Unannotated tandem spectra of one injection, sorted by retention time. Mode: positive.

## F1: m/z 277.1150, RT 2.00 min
128.067: 1.8 / 155.088: 1.9 / 178.063: 1.5 / 183.057: 1.8 / 183.111: 1.7 / 189.098: 13.6 / 190.070: 1.6 / 215.126: 1.5 / 217.109: 1.8 / 223.055: 1.6 / 235.111: 1.9 / 254.035: 1.7 / 266.039: 2.7 / 277.115: 100.0

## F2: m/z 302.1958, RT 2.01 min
81.064: 4.3 / 85.023: 12.1 / 123.076: 5.9 / 129.065: 1.8 / 130.051: 2.2 / 137.058: 1.9 / 141.089: 3.3 / 146.061: 2.0 / 147.078: 2.1 / 172.097: 2.0 / 225.114: 9.6 / 226.111: 3.3 / 245.102: 2.7 / 302.196: 100.0

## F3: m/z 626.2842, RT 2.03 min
286.139: 10.6 / 383.183: 6.5 / 384.189: 4.0 / 435.195: 3.6 / 448.189: 4.3 / 484.212: 4.2 / 504.731: 3.8 / 540.001: 5.2 / 541.012: 7.1 / 590.764: 3.6 / 622.015: 8.7 / 623.031: 100.0 / 624.033: 22.7 / 626.285: 79.7

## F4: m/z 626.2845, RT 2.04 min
116.067: 5.2 / 286.139: 10.9 / 383.195: 8.1 / 399.674: 3.9 / 483.716: 5.3 / 484.218: 4.0 / 553.263: 8.3 / 568.755: 7.0 / 569.250: 4.9 / 617.772: 4.5 / 622.024: 6.9 / 623.032: 97.1 / 624.032: 26.0 / 626.283: 100.0

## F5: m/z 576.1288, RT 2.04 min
192.029: 8.1 / 210.045: 7.9 / 218.012: 13.0 / 219.061: 7.0 / 236.023: 7.5 / 254.030: 10.5 / 272.042: 6.9 / 345.111: 7.8 / 371.085: 7.4 / 396.096: 6.9 / 397.072: 60.2 / 398.071: 12.3 / 415.081: 100.0 / 416.088: 16.1

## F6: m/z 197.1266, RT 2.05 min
97.068: 3.3 / 105.026: 11.3 / 112.101: 6.6 / 134.093: 62.5 / 140.066: 4.7 / 140.110: 3.6 / 142.027: 3.6 / 151.117: 3.3 / 152.119: 4.0 / 153.041: 3.5 / 179.041: 3.3 / 180.060: 10.2 / 191.033: 3.5 / 197.126: 100.0

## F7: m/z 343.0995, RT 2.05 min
88.015: 5.4 / 130.027: 17.3 / 134.024: 79.8 / 135.023: 11.0 / 136.019: 5.4 / 136.074: 6.2 / 158.025: 12.8 / 163.068: 12.0 / 167.065: 94.7 / 168.070: 11.8 / 176.035: 100.0 / 199.021: 10.0 / 263.929: 5.9 / 343.098: 61.0

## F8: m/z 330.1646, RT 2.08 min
86.090: 25.3 / 106.045: 100.0 / 126.098: 6.5 / 130.045: 8.1 / 149.058: 66.0 / 150.061: 8.7 / 197.127: 61.4 / 198.058: 6.8 / 198.131: 11.3 / 225.120: 18.5 / 236.040: 7.0 / 312.158: 27.0 / 313.101: 7.6 / 328.038: 22.4

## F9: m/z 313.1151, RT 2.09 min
85.022: 8.1 / 135.041: 4.5 / 149.058: 10.7 / 181.070: 100.0 / 182.075: 9.4 / 193.064: 3.9 / 223.115: 3.7 / 247.064: 3.1 / 250.128: 3.1 / 251.057: 3.4 / 277.106: 3.3 / 283.097: 3.3 / 292.997: 3.2 / 311.161: 5.8

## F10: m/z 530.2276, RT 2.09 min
166.048: 13.5 / 167.030: 27.9 / 179.033: 13.9 / 186.073: 22.3 / 203.102: 21.8 / 204.084: 16.6 / 217.093: 12.0 / 274.091: 100.0 / 275.097: 15.9 / 288.157: 31.3 / 292.100: 17.6 / 366.141: 42.6 / 403.203: 17.4 / 403.221: 20.8

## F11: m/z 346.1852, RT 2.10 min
83.043: 5.0 / 106.046: 9.2 / 143.067: 12.3 / 145.049: 6.3 / 151.072: 5.1 / 165.091: 9.3 / 167.071: 5.4 / 185.079: 8.7 / 185.125: 5.7 / 269.098: 22.6 / 320.999: 5.6 / 330.169: 9.3 / 344.204: 42.8 / 346.186: 100.0

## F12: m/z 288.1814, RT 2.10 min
105.067: 9.2 / 123.071: 10.8 / 124.080: 7.4 / 130.046: 24.7 / 140.113: 9.2 / 141.088: 7.1 / 145.018: 6.7 / 145.085: 6.9 / 159.033: 7.8 / 166.086: 9.4 / 184.058: 6.9 / 229.106: 15.9 / 268.154: 12.0 / 288.181: 100.0

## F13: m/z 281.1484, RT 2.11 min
137.080: 5.4 / 146.095: 4.4 / 147.089: 23.6 / 167.055: 5.8 / 178.045: 4.4 / 189.099: 4.5 / 194.028: 6.3 / 205.088: 4.4 / 217.098: 5.2 / 233.126: 5.6 / 238.939: 4.2 / 257.068: 4.4 / 265.148: 4.9 / 281.150: 100.0

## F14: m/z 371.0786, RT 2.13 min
87.022: 22.7 / 114.034: 16.8 / 160.040: 100.0 / 166.060: 12.0 / 177.054: 23.4 / 178.066: 14.1 / 194.084: 17.9 / 195.058: 54.3 / 196.127: 21.0 / 197.084: 23.4 / 202.057: 16.1 / 308.049: 17.2 / 326.050: 19.9 / 353.111: 13.4

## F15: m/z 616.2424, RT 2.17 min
122.022: 46.5 / 255.176: 48.7 / 256.175: 10.7 / 265.118: 24.4 / 283.172: 14.6 / 301.180: 39.8 / 302.177: 9.8 / 309.079: 10.0 / 319.189: 13.5 / 440.210: 9.6 / 527.193: 23.9 / 540.013: 12.6 / 558.039: 8.7 / 616.245: 100.0

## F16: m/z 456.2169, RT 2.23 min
115.072: 3.6 / 136.070: 6.3 / 175.075: 90.0 / 176.080: 11.2 / 192.105: 100.0 / 193.104: 4.7 / 194.099: 4.8 / 263.131: 3.5 / 264.123: 3.8 / 265.111: 5.0 / 271.048: 6.9 / 278.155: 3.7 / 411.060: 3.8 / 429.069: 10.6

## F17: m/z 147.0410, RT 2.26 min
84.037: 4.3 / 91.047: 5.4 / 101.067: 6.3 / 119.044: 18.0 / 128.946: 3.5 / 130.044: 31.2 / 131.052: 3.5 / 147.041: 100.0

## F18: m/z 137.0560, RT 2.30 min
81.060: 6.8 / 94.039: 3.4 / 109.056: 4.9 / 122.038: 14.9 / 137.056: 100.0

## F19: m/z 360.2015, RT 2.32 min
86.092: 4.4 / 87.038: 2.2 / 103.037: 3.7 / 139.071: 11.4 / 163.075: 11.9 / 239.091: 8.7 / 240.094: 2.5 / 243.134: 2.6 / 265.106: 6.1 / 283.119: 7.1 / 316.205: 2.5 / 341.179: 7.0 / 342.180: 2.4 / 360.201: 100.0

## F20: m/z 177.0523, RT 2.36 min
115.054: 6.9 / 117.028: 5.9 / 119.081: 5.7 / 123.040: 5.9 / 135.032: 6.9 / 137.058: 11.9 / 145.026: 8.9 / 148.073: 7.9 / 149.066: 10.4 / 149.099: 5.4 / 155.053: 7.7 / 159.039: 5.7 / 160.066: 5.7 / 177.052: 100.0

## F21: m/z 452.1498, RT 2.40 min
136.072: 4.0 / 149.080: 3.8 / 152.087: 14.3 / 177.054: 4.2 / 257.149: 3.5 / 281.146: 4.7 / 285.142: 45.3 / 286.144: 7.4 / 299.157: 7.0 / 300.165: 80.3 / 301.170: 12.7 / 331.130: 22.3 / 332.132: 5.1 / 452.153: 100.0

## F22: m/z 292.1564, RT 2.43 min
75.020: 7.4 / 81.026: 5.2 / 129.064: 5.0 / 144.095: 5.4 / 159.058: 4.8 / 183.108: 7.2 / 216.079: 5.7 / 233.042: 5.4 / 233.102: 9.3 / 257.110: 5.4 / 273.093: 6.1 / 274.098: 5.4 / 274.208: 6.1 / 292.158: 100.0

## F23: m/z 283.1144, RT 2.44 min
76.013: 6.1 / 99.049: 4.9 / 130.046: 4.4 / 134.045: 5.4 / 141.073: 4.9 / 156.055: 7.7 / 178.025: 4.9 / 178.213: 6.1 / 217.110: 4.7 / 218.111: 5.1 / 221.039: 5.2 / 260.178: 8.0 / 265.153: 7.1 / 283.115: 100.0

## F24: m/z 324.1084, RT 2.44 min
145.002: 2.7 / 145.024: 15.4 / 162.020: 4.3 / 165.088: 4.1 / 166.074: 5.5 / 176.967: 2.9 / 177.053: 100.0 / 178.056: 13.8 / 201.104: 2.5 / 217.093: 3.9 / 305.100: 7.4 / 306.142: 3.7 / 322.130: 8.0 / 324.113: 4.2

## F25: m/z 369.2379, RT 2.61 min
100.070: 6.7 / 130.066: 1.6 / 153.049: 1.4 / 169.129: 33.0 / 170.135: 4.0 / 177.053: 2.0 / 177.133: 1.7 / 191.101: 1.7 / 200.044: 1.5 / 269.148: 2.1 / 351.104: 1.5 / 352.209: 1.4 / 367.167: 1.5 / 369.239: 100.0

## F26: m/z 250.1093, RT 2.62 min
97.095: 4.9 / 115.034: 2.7 / 125.089: 4.6 / 126.018: 24.2 / 129.016: 5.2 / 133.044: 3.8 / 138.999: 5.8 / 157.047: 100.0 / 158.050: 6.0 / 175.058: 9.9 / 185.041: 5.1 / 203.089: 8.2 / 213.081: 3.7 / 250.112: 19.2

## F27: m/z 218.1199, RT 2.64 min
81.063: 22.4 / 85.023: 15.1 / 86.985: 32.6 / 95.082: 8.6 / 104.995: 13.1 / 109.060: 8.7 / 109.097: 8.0 / 123.078: 40.6 / 126.098: 7.1 / 141.088: 84.0 / 142.091: 6.2 / 162.109: 33.4 / 201.092: 100.0 / 218.121: 15.4

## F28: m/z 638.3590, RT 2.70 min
145.056: 20.6 / 214.079: 11.5 / 232.090: 12.6 / 285.162: 13.5 / 313.151: 15.9 / 331.165: 13.6 / 486.317: 10.4 / 543.321: 16.9 / 561.339: 8.9 / 571.816: 13.7 / 628.831: 10.0 / 632.357: 12.1 / 632.690: 16.7 / 638.360: 100.0

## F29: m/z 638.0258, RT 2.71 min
145.058: 5.7 / 214.078: 5.4 / 232.095: 11.4 / 285.148: 5.1 / 303.169: 6.5 / 313.147: 7.9 / 331.163: 13.0 / 444.250: 15.5 / 513.785: 5.0 / 543.325: 6.4 / 632.019: 7.6 / 632.359: 17.0 / 633.021: 4.9 / 638.024: 100.0

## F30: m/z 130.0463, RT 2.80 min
83.057: 3.8 / 84.039: 41.2 / 84.065: 1.4 / 85.043: 1.0 / 95.007: 1.1 / 130.046: 100.0

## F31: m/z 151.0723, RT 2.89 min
93.065: 0.9 / 95.082: 1.6 / 105.061: 0.6 / 108.052: 0.6 / 121.082: 1.9 / 122.089: 1.5 / 123.075: 9.3 / 128.006: 0.9 / 128.153: 1.1 / 136.072: 21.2 / 137.050: 0.9 / 137.077: 1.8 / 149.091: 0.7 / 151.073: 100.0

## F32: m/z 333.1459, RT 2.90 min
120.076: 1.7 / 136.072: 1.7 / 150.088: 11.8 / 151.096: 5.5 / 152.087: 11.2 / 153.092: 1.3 / 168.100: 3.5 / 182.061: 33.2 / 183.064: 3.2 / 184.059: 1.4 / 300.166: 7.8 / 301.172: 1.4 / 331.232: 3.6 / 333.146: 100.0

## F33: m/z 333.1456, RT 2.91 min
120.077: 1.9 / 136.073: 1.2 / 149.057: 2.1 / 150.088: 8.7 / 151.096: 3.1 / 152.087: 9.9 / 168.100: 2.2 / 182.061: 23.6 / 183.065: 2.6 / 184.057: 1.6 / 299.159: 1.4 / 300.165: 6.7 / 331.229: 2.1 / 333.145: 100.0

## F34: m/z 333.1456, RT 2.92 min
120.078: 2.0 / 149.058: 5.0 / 150.059: 0.8 / 150.088: 6.9 / 151.095: 3.5 / 152.087: 7.0 / 168.099: 2.5 / 182.062: 18.4 / 183.064: 2.4 / 299.155: 1.0 / 300.164: 4.9 / 331.124: 1.5 / 331.230: 2.4 / 333.146: 100.0

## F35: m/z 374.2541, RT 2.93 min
135.115: 5.5 / 145.046: 2.5 / 157.065: 2.9 / 161.123: 2.4 / 171.135: 8.1 / 187.073: 2.4 / 203.050: 2.5 / 205.081: 2.2 / 213.148: 2.5 / 297.166: 4.2 / 307.099: 3.3 / 355.188: 2.3 / 372.237: 14.5 / 374.254: 100.0

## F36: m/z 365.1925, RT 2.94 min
84.073: 11.0 / 123.078: 9.6 / 123.113: 7.9 / 147.110: 11.0 / 171.084: 14.2 / 219.086: 15.3 / 222.140: 10.0 / 254.156: 17.5 / 295.206: 15.3 / 302.165: 12.7 / 317.186: 21.2 / 318.185: 14.7 / 363.095: 7.1 / 365.190: 100.0

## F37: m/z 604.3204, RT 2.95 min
126.052: 9.9 / 138.051: 22.0 / 168.063: 10.7 / 186.070: 12.0 / 187.074: 6.2 / 200.128: 10.3 / 204.085: 100.0 / 205.081: 5.8 / 285.261: 7.3 / 293.145: 12.4 / 331.228: 5.9 / 337.114: 7.2 / 428.300: 11.6 / 604.328: 12.0

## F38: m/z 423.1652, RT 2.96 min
151.072: 18.0 / 191.103: 2.6 / 203.103: 2.6 / 205.127: 2.2 / 222.108: 100.0 / 223.110: 9.2 / 225.114: 2.3 / 229.122: 2.6 / 246.118: 2.6 / 247.131: 14.6 / 285.095: 2.4 / 291.081: 7.0 / 387.149: 2.8 / 423.163: 7.2

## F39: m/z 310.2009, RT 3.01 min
85.023: 15.9 / 103.034: 0.8 / 105.065: 0.8 / 107.082: 0.7 / 121.098: 2.2 / 131.081: 0.8 / 144.099: 1.2 / 149.093: 2.1 / 157.047: 4.6 / 249.112: 1.6 / 251.127: 10.3 / 252.129: 1.8 / 308.187: 4.6 / 310.201: 100.0

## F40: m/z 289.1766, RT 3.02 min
85.022: 69.6 / 90.969: 17.8 / 109.100: 24.9 / 115.106: 15.7 / 130.048: 27.4 / 160.126: 28.4 / 170.041: 88.4 / 175.108: 18.3 / 193.119: 19.8 / 213.115: 39.6 / 229.144: 100.0 / 255.119: 19.8 / 255.207: 22.3 / 272.154: 40.1

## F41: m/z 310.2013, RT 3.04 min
81.064: 1.0 / 85.023: 21.1 / 93.065: 1.1 / 103.034: 1.8 / 105.065: 1.9 / 107.080: 1.3 / 121.098: 3.6 / 131.081: 2.2 / 144.099: 2.4 / 149.093: 3.5 / 157.047: 8.4 / 251.127: 14.0 / 252.131: 2.4 / 310.201: 100.0

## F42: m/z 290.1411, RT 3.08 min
81.062: 17.3 / 94.026: 6.3 / 123.113: 72.4 / 124.115: 10.4 / 132.006: 10.6 / 151.111: 18.4 / 169.120: 27.0 / 201.092: 11.9 / 244.135: 32.4 / 245.134: 12.3 / 272.134: 32.1 / 273.121: 20.8 / 288.216: 15.9 / 290.141: 100.0

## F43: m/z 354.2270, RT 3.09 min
85.024: 1.9 / 105.069: 2.0 / 133.097: 2.6 / 151.107: 6.3 / 171.039: 1.5 / 189.055: 3.7 / 213.074: 6.2 / 272.130: 2.5 / 274.142: 16.8 / 274.175: 3.4 / 274.332: 2.1 / 301.117: 2.1 / 352.218: 2.3 / 354.227: 100.0

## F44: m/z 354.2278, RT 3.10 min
123.079: 2.7 / 126.017: 2.3 / 133.098: 9.6 / 144.098: 3.1 / 151.114: 2.8 / 167.138: 2.4 / 189.055: 2.1 / 213.072: 9.5 / 274.145: 5.6 / 328.067: 2.0 / 334.166: 2.1 / 336.235: 2.4 / 352.210: 2.9 / 354.226: 100.0

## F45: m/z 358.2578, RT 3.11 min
84.078: 4.1 / 85.022: 7.4 / 129.099: 3.2 / 130.080: 2.8 / 149.087: 2.9 / 163.074: 8.2 / 179.143: 4.1 / 255.151: 2.5 / 293.220: 4.4 / 321.207: 3.5 / 325.163: 2.6 / 339.223: 3.6 / 356.245: 14.7 / 358.260: 100.0

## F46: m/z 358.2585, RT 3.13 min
81.065: 3.4 / 85.019: 2.6 / 121.096: 6.9 / 130.084: 2.9 / 133.094: 2.6 / 164.033: 3.2 / 179.135: 3.9 / 221.148: 3.8 / 237.149: 3.0 / 281.174: 3.6 / 282.170: 2.8 / 293.225: 5.3 / 356.245: 7.4 / 358.258: 100.0

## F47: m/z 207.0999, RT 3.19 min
84.953: 3.7 / 106.068: 2.5 / 115.049: 10.0 / 116.056: 3.0 / 119.074: 2.4 / 129.062: 7.5 / 139.048: 2.7 / 143.042: 6.8 / 147.075: 11.0 / 149.087: 3.0 / 157.061: 3.9 / 160.046: 4.8 / 175.073: 25.2 / 207.099: 100.0

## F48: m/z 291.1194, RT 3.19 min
103.053: 2.6 / 135.077: 2.8 / 149.018: 3.2 / 167.029: 3.9 / 167.144: 3.0 / 175.109: 2.6 / 177.088: 3.2 / 177.129: 2.6 / 199.143: 2.8 / 204.117: 2.7 / 213.147: 3.2 / 237.145: 5.9 / 289.229: 3.5 / 291.122: 100.0

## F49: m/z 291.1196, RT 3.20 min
87.041: 8.0 / 137.058: 18.8 / 149.024: 7.8 / 173.101: 7.4 / 183.100: 7.2 / 226.125: 10.4 / 237.152: 8.6 / 244.131: 14.8 / 245.117: 11.4 / 272.129: 32.9 / 273.117: 16.8 / 274.129: 7.2 / 289.224: 10.0 / 291.121: 100.0

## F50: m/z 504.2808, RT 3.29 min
151.076: 10.6 / 152.071: 12.9 / 233.119: 8.6 / 279.159: 7.6 / 289.175: 8.8 / 308.198: 11.2 / 309.199: 8.4 / 325.196: 8.8 / 327.145: 7.6 / 329.170: 56.0 / 332.194: 11.2 / 374.203: 8.4 / 501.263: 12.6 / 504.280: 100.0

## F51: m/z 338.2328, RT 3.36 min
85.025: 8.7 / 85.094: 1.4 / 119.081: 1.4 / 133.100: 2.3 / 135.113: 7.4 / 136.119: 1.3 / 149.129: 1.5 / 157.046: 3.1 / 159.114: 2.9 / 177.127: 1.8 / 203.139: 1.8 / 219.171: 3.8 / 279.158: 10.2 / 338.234: 100.0

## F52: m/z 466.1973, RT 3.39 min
245.225: 6.5 / 271.153: 7.2 / 271.222: 7.9 / 279.112: 9.7 / 285.121: 9.1 / 286.129: 8.8 / 287.161: 7.4 / 289.176: 11.0 / 291.121: 11.9 / 292.133: 6.7 / 388.158: 9.3 / 406.177: 16.4 / 407.186: 8.6 / 466.197: 100.0

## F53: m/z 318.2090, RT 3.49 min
76.014: 8.0 / 76.998: 16.9 / 85.023: 18.9 / 94.027: 59.0 / 123.113: 8.6 / 135.112: 8.6 / 137.095: 8.0 / 150.061: 11.8 / 153.091: 8.2 / 163.146: 10.4 / 165.163: 7.8 / 257.170: 13.7 / 316.249: 100.0 / 318.211: 29.7

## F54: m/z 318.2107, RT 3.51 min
77.000: 42.3 / 78.002: 9.1 / 94.027: 100.0 / 149.055: 8.9 / 149.134: 11.2 / 207.175: 7.9 / 214.971: 8.4 / 284.129: 21.8 / 285.168: 10.7 / 299.238: 25.1 / 300.233: 7.0 / 303.155: 10.4 / 316.248: 25.4 / 318.207: 36.3

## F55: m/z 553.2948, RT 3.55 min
95.081: 1.2 / 130.079: 4.7 / 159.110: 1.1 / 183.063: 1.2 / 243.150: 1.6 / 274.111: 1.2 / 331.190: 8.0 / 332.190: 2.0 / 376.254: 2.0 / 377.248: 1.7 / 393.289: 1.8 / 508.226: 1.0 / 550.355: 1.0 / 553.295: 100.0

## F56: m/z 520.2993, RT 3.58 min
181.007: 14.5 / 199.020: 98.2 / 200.025: 21.2 / 217.030: 37.9 / 285.258: 12.4 / 286.260: 9.0 / 307.229: 7.4 / 324.299: 15.2 / 341.215: 8.0 / 348.144: 8.5 / 361.276: 7.4 / 385.274: 9.9 / 463.313: 8.7 / 520.300: 100.0

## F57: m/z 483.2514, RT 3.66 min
162.109: 100.0 / 163.109: 10.0 / 177.035: 10.2 / 182.082: 5.1 / 273.218: 10.9 / 287.241: 9.5 / 305.116: 5.5 / 310.205: 6.9 / 322.150: 10.6 / 360.015: 6.2 / 424.175: 25.9 / 425.183: 17.5 / 426.172: 8.4 / 483.254: 52.8

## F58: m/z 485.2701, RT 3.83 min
159.018: 4.0 / 162.110: 100.0 / 163.116: 11.4 / 177.110: 4.5 / 203.123: 4.5 / 281.112: 3.9 / 283.935: 6.3 / 290.138: 4.2 / 293.170: 6.9 / 318.232: 4.9 / 387.160: 4.0 / 426.201: 27.2 / 427.197: 13.5 / 485.269: 37.2

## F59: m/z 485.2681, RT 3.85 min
141.012: 8.1 / 152.146: 6.6 / 162.109: 100.0 / 163.118: 8.1 / 241.127: 6.6 / 291.271: 6.1 / 311.192: 6.6 / 342.170: 8.6 / 345.190: 6.6 / 426.198: 21.8 / 453.274: 6.6 / 468.089: 8.4 / 483.171: 8.6 / 485.272: 35.8

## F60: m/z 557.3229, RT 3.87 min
182.124: 11.0 / 197.152: 8.6 / 222.145: 7.9 / 279.150: 9.3 / 296.173: 9.0 / 335.219: 7.9 / 338.115: 7.9 / 342.887: 7.9 / 433.294: 9.3 / 457.058: 8.6 / 460.765: 14.1 / 514.997: 8.6 / 520.827: 8.3 / 557.324: 100.0

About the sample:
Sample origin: Homo sapiens
Instrument: maXis
Sample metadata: material: urine; clinical group: healthy
Dataset: DrugMetabolism
MassIVE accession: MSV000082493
